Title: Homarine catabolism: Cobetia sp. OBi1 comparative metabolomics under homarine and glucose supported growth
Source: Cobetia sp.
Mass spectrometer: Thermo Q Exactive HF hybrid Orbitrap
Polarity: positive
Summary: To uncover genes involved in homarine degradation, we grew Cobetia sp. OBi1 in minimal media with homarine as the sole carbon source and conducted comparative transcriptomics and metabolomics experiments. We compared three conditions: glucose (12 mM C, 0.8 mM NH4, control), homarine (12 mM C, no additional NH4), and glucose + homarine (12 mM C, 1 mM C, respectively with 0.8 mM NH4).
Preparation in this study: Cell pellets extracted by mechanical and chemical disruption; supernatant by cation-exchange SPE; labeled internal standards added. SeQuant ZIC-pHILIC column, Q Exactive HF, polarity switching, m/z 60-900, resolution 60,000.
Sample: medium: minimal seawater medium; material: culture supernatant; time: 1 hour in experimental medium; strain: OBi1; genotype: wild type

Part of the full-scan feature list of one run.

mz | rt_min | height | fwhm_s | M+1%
347.980 | 18.63 | 2.2e4 | 108 | -
419.916 | 18.63 | 2.0e4 | 114 | -
271.943 | 18.66 | 2.0e4 | 106 | -
180.109 | 18.66 | 1.9e4 | 28 | -
214.984 | 18.68 | 9.9e4 | 291 | -
232.912 | 18.68 | 2.1e4 | 129 | -
224.946 | 18.68 | 1.8e4 | 90 | -
66.035 | 18.69 | 1.9e4 | 90 | -
270.909 | 18.69 | 1.8e4 | 55 | -
115.095 | 18.71 | 1.8e4 | 172 | -
101.985 | 18.71 | 1.8e4 | 26 | -
237.001 | 18.75 | 1.9e4 | 93 | -
62.983 | 18.77 | 1.6e5 | 18 | -
91.042 | 18.79 | 1.9e4 | 124 | -
84.064 | 18.83 | 1.2e5 | 4 | -
325.998 | 18.85 | 2.0e4 | 102 | -
166.966 | 18.88 | 3.2e4 | 235 | -
144.102 | 18.88 | 1.8e4 | 60 | -
128.071 | 18.90 | 2.1e4 | 72 | -
181.031 | 18.90 | 2.1e4 | 74 | -
220.920 | 18.91 | 2.2e4 | 58 | -
250.051 | 18.94 | 1.8e4 | 48 | -
101.072 | 18.96 | 1.2e5 | 30 | -
95.025 | 18.96 | 7.1e4 | 39 | -
292.971 | 18.96 | 1.9e4 | 44 | -
335.978 | 18.98 | 1.8e4 | 23 | -
323.063 | 19.05 | 2.1e4 | 31 | -
182.078 | 19.10 | 3.6e4 | 108 | -
137.050 | 19.12 | 2.4e4 | 35 | -
239.028 | 19.13 | 1.8e4 | 15 | -
101.072 | 19.15 | 1.4e5 | 23 | -
302.115 | 19.15 | 2.3e4 | 61 | -
247.984 | 19.15 | 1.8e4 | 108 | -
84.064 | 19.17 | 1.3e5 | 21 | -
75.056 | 19.18 | 1.1e5 | 106 | -
100.088 | 19.32 | 1.6e5 | 18 | -
181.048 | 19.32 | 3.0e4 | 245 | -
200.951 | 19.32 | 2.1e4 | 77 | -
299.957 | 19.32 | 1.9e4 | 34 | -
115.095 | 19.32 | 1.9e4 | 24 | -
245.020 | 19.39 | 1.8e4 | 9 | -
126.078 | 19.42 | 1.8e4 | 68 | -
212.986 | 19.43 | 3.3e4 | 138 | -
85.040 | 19.43 | 1.9e4 | 265 | -
163.033 | 19.45 | 3.6e4 | 152 | -
153.077 | 19.48 | 2.0e4 | 44 | -
299.957 | 19.48 | 1.8e4 | 22 | -
71.061 | 19.50 | 1.5e5 | 75 | -
95.050 | 19.50 | 1.3e5 | 20 | -
103.051 | 19.51 | 1.9e4 | 34 | -
77.039 | 19.54 | 2.6e4 | 9 | -
211.170 | 19.54 | 1.8e4 | 86 | -
71.061 | 19.65 | 1.3e5 | 12 | -
180.109 | 19.65 | 1.8e4 | 77 | -
120.024 | 19.67 | 1.6e5 | 16 | -
95.050 | 19.67 | 1.4e5 | 12 | -
175.119 | 19.67 | 5.4e4 | 33 | -
115.965 | 19.67 | 4.3e4 | 67 | -
117.960 | 19.67 | 2.1e4 | 63 | -
112.062 | 19.68 | 1.1e5 | 18 | -
272.143 | 19.70 | 6.8e4 | 56 | -
228.106 | 19.72 | 1.9e4 | 122 | -
145.019 | 19.72 | 1.8e4 | 41 | -
284.197 | 19.72 | 1.8e4 | 8 | -
324.077 | 19.73 | 1.8e4 | 51 | -
136.950 | 19.75 | 5.8e4 | 103 | -
77.039 | 19.75 | 3.5e4 | 17 | -
105.045 | 19.78 | 3.0e4 | 13 | -
70.041 | 19.78 | 1.9e4 | 30 | -
71.061 | 19.79 | 1.4e5 | 23 | -
323.064 | 19.79 | 1.7e4 | 25 | -
101.080 | 19.81 | 1.9e4 | 24 | -
95.050 | 19.83 | 1.6e5 | 14 | 9
121.029 | 19.87 | 2.3e4 | 66 | -
122.007 | 19.89 | 1.0e5 | 232 | -
312.041 | 19.89 | 2.1e4 | 35 | -
406.889 | 19.89 | 1.9e4 | 27 | -
250.051 | 19.90 | 1.9e4 | 40 | -
144.102 | 19.90 | 1.8e4 | 66 | -
141.066 | 19.94 | 2.3e4 | 52 | -
227.822 | 19.98 | 1.8e4 | 12 | -
77.039 | 20.00 | 3.5e4 | 70 | -
201.031 | 20.05 | 1.8e4 | 15 | -
100.088 | 20.06 | 1.5e5 | 31 | -
297.950 | 20.11 | 1.8e4 | 103 | -
137.082 | 20.12 | 1.8e4 | 18 | -
352.922 | 20.17 | 2.2e4 | 68 | -
301.069 | 20.17 | 1.9e4 | 13 | -
302.869 | 20.17 | 1.8e4 | 23 | -
230.065 | 20.19 | 2.0e4 | 8 | -
244.934 | 20.19 | 1.8e4 | 28 | -
155.107 | 20.19 | 1.8e4 | 11 | -
376.938 | 20.22 | 1.9e4 | 19 | -
100.088 | 20.28 | 1.5e5 | 14 | -
71.061 | 20.28 | 1.3e5 | 16 | -
137.050 | 20.30 | 2.0e4 | 25 | -
175.981 | 20.33 | 2.4e4 | 149 | -
292.909 | 20.33 | 1.8e4 | 18 | -
136.950 | 20.38 | 7.9e4 | 50 | -
170.926 | 20.39 | 2.1e4 | 43 | -
